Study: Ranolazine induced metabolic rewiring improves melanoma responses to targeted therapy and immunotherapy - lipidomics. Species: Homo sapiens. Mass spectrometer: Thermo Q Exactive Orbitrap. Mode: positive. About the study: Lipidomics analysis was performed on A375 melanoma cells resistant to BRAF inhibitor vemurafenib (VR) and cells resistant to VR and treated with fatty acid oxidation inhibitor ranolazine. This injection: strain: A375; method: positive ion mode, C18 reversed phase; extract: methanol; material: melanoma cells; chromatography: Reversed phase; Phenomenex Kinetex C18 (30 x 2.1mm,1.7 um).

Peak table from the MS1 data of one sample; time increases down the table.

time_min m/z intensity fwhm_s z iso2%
0.19 382.866 7.8e5 5 - -
0.21 254.824 9.7e6 4 - -
0.21 184.073 4.5e6 5 - -
0.21 374.037 3.1e6 5 1 -
0.21 192.024 1.8e6 6 - -
0.21 262.907 1.3e6 14 - -
0.21 431.996 1.3e6 5 - -
0.21 333.965 6.4e5 5 - -
0.21 433.993 5.1e5 6 - -
0.21 355.947 3.6e5 8 - -
0.23 164.930 2.6e7 10 - -
0.23 256.821 1.2e7 5 - -
0.23 220.910 9.6e6 5 - -
0.23 222.889 6.7e6 6 - -
0.23 222.907 6.3e6 5 - -
0.23 196.865 6.2e6 5 - -
0.23 198.862 5.9e6 5 - -
0.23 398.762 5.3e6 5 - -
0.23 280.847 5.2e6 5 - -
0.23 142.948 5.0e6 14 - -
0.23 338.806 4.5e6 5 - -
0.23 340.803 4.3e6 5 - -
0.23 396.765 4.0e6 5 - -
0.23 137.071 3.9e6 7 - -
0.23 214.006 3.6e6 6 - -
0.23 271.965 3.6e6 5 - -
0.23 420.827 3.3e6 5 - -
0.23 282.844 3.1e6 6 - -
0.23 418.830 2.6e6 5 - -
0.23 278.868 2.6e6 5 - -
0.23 280.865 2.5e6 5 - -
0.23 396.782 2.5e6 4 - -
0.23 138.906 2.2e6 5 - -
0.23 304.826 2.2e6 7 - -
0.23 224.886 2.1e6 7 - -
0.23 478.786 1.9e6 5 - -
0.23 140.903 1.7e6 5 - -
0.23 454.741 1.7e6 4 - -
0.23 422.824 1.5e6 5 - -
0.23 338.823 1.5e6 4 - -
